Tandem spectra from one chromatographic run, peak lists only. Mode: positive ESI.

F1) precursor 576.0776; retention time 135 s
big peaks, above 50% of base peak: m/z 287.9927
mid-size peaks, 10-50%: m/z 227.9715, 269.9818
small peaks, below 10%: m/z 251.9705, 285.9928, 304.0036, 306.0028, 333.8595, 338.0092, 340.0242

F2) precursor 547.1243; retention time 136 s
big peaks, above 50% of base peak: m/z 319.0391, 337.0496
mid-size peaks, 10-50%: m/z 199.0182, 301.0286, 309.0547, 355.0603, 373.0706
small peaks, below 10%: m/z 227.0131, 245.0229, 291.0437

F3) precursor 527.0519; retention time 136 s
big peaks, above 50% of base peak: m/z 327.0188
mid-size peaks, 10-50%: m/z 218.9767, 220.9922, 236.9869, 247.0081, 281.0136, 290.9975, 309.0081, 352.9979, 371.0091

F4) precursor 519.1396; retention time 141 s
big peaks, above 50% of base peak: m/z 299.0617
mid-size peaks, 10-50%: m/z 91.0579, 149.0452, 167.0555, 281.0500, 344.9767, 359.0283, 415.0373
small peaks, below 10%: m/z 223.0639, 239.0949

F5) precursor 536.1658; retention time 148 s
big peaks, above 50% of base peak: m/z 299.0616
mid-size peaks, 10-50%: m/z 167.0555, 281.0506, 344.9763, 359.0298, 415.0361
small peaks, below 10%: m/z 91.0578, 149.0447, 239.0936, 503.1042

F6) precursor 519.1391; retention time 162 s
big peaks, above 50% of base peak: m/z 299.0616
mid-size peaks, 10-50%: m/z 91.0579, 149.0452, 167.0554, 281.0508, 344.9768, 359.0270, 415.0342
small peaks, below 10%: m/z 73.0475, 239.0947

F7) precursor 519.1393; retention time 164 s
big peaks, above 50% of base peak: m/z 299.0617
mid-size peaks, 10-50%: m/z 91.0580, 149.0451, 167.0553, 281.0497, 344.9769, 359.0286, 415.0359
small peaks, below 10%: m/z 239.0948, 333.8323

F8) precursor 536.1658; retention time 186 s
big peaks, above 50% of base peak: m/z 299.0617
mid-size peaks, 10-50%: m/z 167.0556, 281.0497, 344.9763, 359.0279, 415.0361
small peaks, below 10%: m/z 91.0582, 149.0452, 239.0949, 503.1072

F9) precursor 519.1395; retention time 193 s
big peaks, above 50% of base peak: m/z 299.0616
mid-size peaks, 10-50%: m/z 91.0579, 149.0452, 167.0555, 239.0955, 281.0521, 344.9760, 359.0292, 415.0366
small peaks, below 10%: m/z 73.0476

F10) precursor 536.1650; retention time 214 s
big peaks, above 50% of base peak: m/z 299.0616
mid-size peaks, 10-50%: m/z 167.0556, 281.0506, 344.9753, 359.0284, 415.0370
small peaks, below 10%: m/z 91.0579, 149.0449, 239.0944, 503.1100

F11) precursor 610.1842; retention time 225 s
big peaks, above 50% of base peak: m/z 355.0698
mid-size peaks, 10-50%: m/z 239.0949, 285.0104, 299.0617, 301.0705, 302.0735, 361.0229, 610.1868
small peaks, below 10%: m/z 415.0365, 523.0772

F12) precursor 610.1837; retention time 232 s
big peaks, above 50% of base peak: m/z 355.0698
mid-size peaks, 10-50%: m/z 91.0579, 239.0952, 285.0089, 299.0616, 361.0226, 379.0345, 487.0490, 523.0727
small peaks, below 10%: m/z 541.0834

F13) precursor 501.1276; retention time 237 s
big peaks, above 50% of base peak: m/z 327.0750
mid-size peaks, 10-50%: m/z 155.0339, 168.0373, 309.0645, 395.1008, 455.1232, 469.0388, 501.1246
small peaks, below 10%: m/z 167.0335, 473.1336

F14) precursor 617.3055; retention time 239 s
big peaks, above 50% of base peak: m/z 301.0705, 302.0739, 303.0760
mid-size peaks, 10-50%: m/z 231.1127
small peaks, below 10%: m/z 153.0183

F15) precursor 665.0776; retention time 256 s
big peaks, above 50% of base peak: m/z 597.0297
mid-size peaks, 10-50%: m/z 153.0188, 247.0237, 587.0416, 615.0392, 647.0663
small peaks, below 10%: m/z 461.0105, 489.0103, 553.0400, 569.0345

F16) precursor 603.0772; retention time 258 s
big peaks, above 50% of base peak: m/z 603.0776
mid-size peaks, 10-50%: m/z 153.0184, 547.0867
small peaks, below 10%: m/z 137.0239, 163.0398, 303.0498, 313.0744, 441.0448, 487.0627, 575.0848

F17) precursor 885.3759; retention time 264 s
big peaks, above 50% of base peak: m/z 233.1172, 263.1277
mid-size peaks, 10-50%: m/z 135.0805, 187.1117, 215.1073, 245.1172
small peaks, below 10%: m/z 463.1283, 481.1372

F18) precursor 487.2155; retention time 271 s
big peaks, above 50% of base peak: m/z 487.2148
mid-size peaks, 10-50%: m/z 185.0421
small peaks, below 10%: m/z 324.0253, 325.0316, 335.0940, 341.0268, 355.1733

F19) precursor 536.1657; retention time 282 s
big peaks, above 50% of base peak: m/z 299.0618
mid-size peaks, 10-50%: m/z 167.0555, 281.0522, 344.9759, 415.0366
small peaks, below 10%: m/z 91.0580, 149.0452, 239.0951, 359.0278, 503.1079

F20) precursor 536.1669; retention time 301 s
big peaks, above 50% of base peak: m/z 299.0619
mid-size peaks, 10-50%: m/z 167.0554, 281.0515, 288.0595, 344.9763, 359.0297, 415.0372
small peaks, below 10%: m/z 149.0451, 239.0945, 503.1094

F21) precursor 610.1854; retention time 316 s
big peaks, above 50% of base peak: m/z 355.0692
mid-size peaks, 10-50%: m/z 73.0475, 91.0578, 167.0555, 239.0951, 285.0099, 299.0621, 301.0706, 302.0741, 333.9673

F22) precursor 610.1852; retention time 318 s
big peaks, above 50% of base peak: m/z 355.0700
mid-size peaks, 10-50%: m/z 91.0578, 239.0949, 285.0085, 299.0618, 301.0714, 302.0742, 333.9196, 418.9955
small peaks, below 10%: m/z 167.0554

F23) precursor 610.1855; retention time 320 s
big peaks, above 50% of base peak: m/z 355.0700
mid-size peaks, 10-50%: m/z 73.0476, 91.0578, 239.0944, 285.0083, 299.0614, 301.0703, 302.0745
small peaks, below 10%: m/z 167.0550, 333.9752

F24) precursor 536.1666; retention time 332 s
big peaks, above 50% of base peak: m/z 299.0618
mid-size peaks, 10-50%: m/z 167.0555, 281.0511, 344.9760, 359.0278, 415.0366
small peaks, below 10%: m/z 149.0452, 239.0953, 334.0271, 503.1067

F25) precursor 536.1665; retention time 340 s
big peaks, above 50% of base peak: m/z 299.0618
mid-size peaks, 10-50%: m/z 149.0450, 167.0552, 239.0948, 281.0517, 344.9765, 359.0278, 415.0356
small peaks, below 10%: m/z 91.0579, 223.0642

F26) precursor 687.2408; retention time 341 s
big peaks, above 50% of base peak: m/z 177.0546
mid-size peaks, 10-50%: m/z 153.0184, 297.0757
small peaks, below 10%: m/z 329.0640

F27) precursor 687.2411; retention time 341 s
big peaks, above 50% of base peak: m/z 177.0547
mid-size peaks, 10-50%: m/z 153.0182, 297.0758, 334.0248
small peaks, below 10%: m/z 329.0653, 334.0984, 670.3330

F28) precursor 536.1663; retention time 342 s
big peaks, above 50% of base peak: m/z 299.0616
mid-size peaks, 10-50%: m/z 167.0555, 281.0524, 344.9773, 359.0286, 415.0369
small peaks, below 10%: m/z 91.0579, 149.0451, 239.0952, 333.9893

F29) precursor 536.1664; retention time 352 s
big peaks, above 50% of base peak: m/z 299.0616
mid-size peaks, 10-50%: m/z 167.0554, 239.0945, 281.0515, 344.9758, 359.0271, 415.0361
small peaks, below 10%: m/z 91.0580, 149.0450, 334.0608

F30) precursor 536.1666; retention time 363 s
big peaks, above 50% of base peak: m/z 299.0617
mid-size peaks, 10-50%: m/z 167.0555, 281.0507, 415.0364
small peaks, below 10%: m/z 149.0450, 239.0951, 334.0958, 344.9760, 359.0289, 503.1044

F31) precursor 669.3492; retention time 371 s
big peaks, above 50% of base peak: m/z 163.0390
mid-size peaks, 10-50%: m/z 181.0494, 327.2520
small peaks, below 10%: m/z 85.0289, 309.2418, 334.0401, 334.0802, 421.8914

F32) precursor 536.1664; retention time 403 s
big peaks, above 50% of base peak: m/z 299.0617
mid-size peaks, 10-50%: m/z 104.1075, 149.0448, 167.0555, 184.0732, 239.0950, 281.0515, 344.9770, 359.0278, 415.0360

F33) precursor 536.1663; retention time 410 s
big peaks, above 50% of base peak: m/z 299.0614
mid-size peaks, 10-50%: m/z 167.0555, 184.0732, 239.0945, 281.0515, 344.9776, 415.0362
small peaks, below 10%: m/z 104.1074, 149.0448, 334.1789

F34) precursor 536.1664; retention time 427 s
big peaks, above 50% of base peak: m/z 299.0614
mid-size peaks, 10-50%: m/z 167.0553, 281.0525, 344.9759, 359.0286, 415.0362, 503.1064
small peaks, below 10%: m/z 149.0450, 239.0947, 334.1630

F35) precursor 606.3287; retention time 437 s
big peaks, above 50% of base peak: m/z 135.0805, 209.1172, 265.1797
mid-size peaks, 10-50%: m/z 139.0390, 157.0495, 173.0964, 329.1373, 365.1599, 461.1940, 479.2092

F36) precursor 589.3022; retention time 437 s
big peaks, above 50% of base peak: m/z 427.1751
mid-size peaks, 10-50%: m/z 135.0804, 139.0387, 173.0958, 209.1171, 265.1796, 479.2089
small peaks, below 10%: m/z 255.1013, 329.1382, 461.1961

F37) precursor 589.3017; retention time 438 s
big peaks, above 50% of base peak: m/z 427.1752
mid-size peaks, 10-50%: m/z 135.0805, 139.0390, 173.0962, 209.1171, 265.1799, 329.1364, 461.1955, 479.2085
small peaks, below 10%: m/z 255.1020

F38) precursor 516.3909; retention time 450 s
big peaks, above 50% of base peak: m/z 516.3894
mid-size peaks, 10-50%: m/z 104.1074, 132.1019, 184.0733
small peaks, below 10%: m/z 86.0969, 178.1071

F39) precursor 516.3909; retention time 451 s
big peaks, above 50% of base peak: m/z 184.0733, 516.3884
mid-size peaks, 10-50%: m/z 104.1072
small peaks, below 10%: m/z 86.0965, 132.1017

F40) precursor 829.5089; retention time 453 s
big peaks, above 50% of base peak: m/z 829.5074
mid-size peaks, 10-50%: m/z 519.2933, 551.2804
small peaks, below 10%: m/z 61.9341, 193.8196, 273.1903, 333.2032, 680.3881, 782.9909

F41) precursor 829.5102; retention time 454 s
big peaks, above 50% of base peak: m/z 829.5062
mid-size peaks, 10-50%: m/z 519.2919, 551.2839
small peaks, below 10%: m/z 333.2058, 606.4202

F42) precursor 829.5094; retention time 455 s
big peaks, above 50% of base peak: m/z 829.5065
mid-size peaks, 10-50%: m/z 519.2908, 551.2855
small peaks, below 10%: m/z 78.9058, 82.9152, 82.9204, 333.2038, 670.3870, 709.0287, 746.2756

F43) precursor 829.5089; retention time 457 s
big peaks, above 50% of base peak: m/z 829.5068
mid-size peaks, 10-50%: m/z 519.2925, 551.2855
small peaks, below 10%: m/z 117.1290, 179.9774, 237.9529, 307.8844, 333.2036, 334.1226, 746.2487

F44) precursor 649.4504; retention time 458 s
big peaks, above 50% of base peak: m/z 177.0884, 207.0990, 223.1302, 253.1407
mid-size peaks, 10-50%: m/z 193.1198
small peaks, below 10%: m/z 131.1070, 269.1716, 299.1829, 369.2239

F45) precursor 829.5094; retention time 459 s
big peaks, above 50% of base peak: m/z 829.5063
mid-size peaks, 10-50%: m/z 519.2930, 551.2848
small peaks, below 10%: m/z 184.0737, 267.9447, 274.7201, 333.2029, 420.9844, 472.1766, 598.9872

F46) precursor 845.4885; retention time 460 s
big peaks, above 50% of base peak: m/z 845.4860
mid-size peaks, 10-50%: m/z 543.2773, 665.6248
small peaks, below 10%: m/z 60.0451, 280.2628, 281.2665, 325.2005, 647.6161, 683.6412, 771.4116

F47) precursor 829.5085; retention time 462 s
big peaks, above 50% of base peak: m/z 829.5056
mid-size peaks, 10-50%: m/z 519.2917, 551.2814
small peaks, below 10%: m/z 61.0711, 70.9163, 78.9012, 184.0726, 333.2037, 478.6553, 747.3618

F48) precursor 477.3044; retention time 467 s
big peaks, above 50% of base peak: m/z 177.0884, 207.0989
mid-size peaks, 10-50%: m/z 253.1407, 283.1514, 329.1931
small peaks, below 10%: m/z 223.1303

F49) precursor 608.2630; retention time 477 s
big peaks, above 50% of base peak: m/z 548.2412, 549.2495, 608.2616
mid-size peaks, 10-50%: m/z 475.2125, 503.2444, 521.2602, 536.2419
small peaks, below 10%: m/z 452.2206, 477.2259, 535.2321

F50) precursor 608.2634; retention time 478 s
big peaks, above 50% of base peak: m/z 548.2415, 549.2497, 608.2620
mid-size peaks, 10-50%: m/z 475.2126, 503.2447, 521.2602, 536.2414
small peaks, below 10%: m/z 477.2263, 492.2533, 502.2363

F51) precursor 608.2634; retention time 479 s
big peaks, above 50% of base peak: m/z 549.2496, 608.2619
mid-size peaks, 10-50%: m/z 475.2127, 503.2445, 521.2599, 536.2418, 548.2414
small peaks, below 10%: m/z 477.2279, 492.2528, 502.2360

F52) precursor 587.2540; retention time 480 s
big peaks, above 50% of base peak: m/z 98.9846, 227.0833
mid-size peaks, 10-50%: m/z 135.0805, 155.0468
small peaks, below 10%: m/z 177.0884, 183.0572, 211.1093, 337.2344

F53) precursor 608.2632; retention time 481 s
big peaks, above 50% of base peak: m/z 548.2414, 549.2496, 608.2616
mid-size peaks, 10-50%: m/z 475.2125, 503.2448, 521.2602, 536.2420, 590.4866
small peaks, below 10%: m/z 477.2283, 492.2525

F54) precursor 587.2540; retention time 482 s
big peaks, above 50% of base peak: m/z 98.9846, 227.0832
mid-size peaks, 10-50%: m/z 135.0804, 155.0468, 161.0962
small peaks, below 10%: m/z 177.0882, 211.1094, 337.2346, 464.1636

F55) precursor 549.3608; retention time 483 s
big peaks, above 50% of base peak: m/z 177.0884, 207.0989, 253.1406
mid-size peaks, 10-50%: m/z 163.0727, 179.1040, 209.1144, 223.1302, 239.1251, 269.1356, 315.1772

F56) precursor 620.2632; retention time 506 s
big peaks, above 50% of base peak: m/z 620.2626
mid-size peaks, 10-50%: m/z 533.2173, 561.2497, 588.2363
small peaks, below 10%: m/z 441.1678, 473.1974, 519.2449, 560.2400, 577.2462, 605.2375

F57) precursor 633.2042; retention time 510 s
big peaks, above 50% of base peak: m/z 333.1509
mid-size peaks, 10-50%: m/z 298.9527, 335.2587, 354.9798, 372.9887, 407.1882, 633.2011
small peaks, below 10%: m/z 262.9314, 336.9676, 569.3314

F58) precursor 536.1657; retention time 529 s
big peaks, above 50% of base peak: m/z 299.0616
mid-size peaks, 10-50%: m/z 149.0451, 167.0554, 281.0512, 344.9764, 359.0283, 415.0369, 503.1046
small peaks, below 10%: m/z 239.0958, 334.2176

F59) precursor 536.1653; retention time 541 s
big peaks, above 50% of base peak: m/z 299.0618
mid-size peaks, 10-50%: m/z 167.0555, 281.0511, 344.9783, 359.0292, 415.0367
small peaks, below 10%: m/z 149.0449, 239.0954, 334.2453, 503.1064

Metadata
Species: Rhus copallinum
Instrument: Orbitrap Fusion
This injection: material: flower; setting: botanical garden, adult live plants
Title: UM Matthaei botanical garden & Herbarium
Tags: Plant peptides
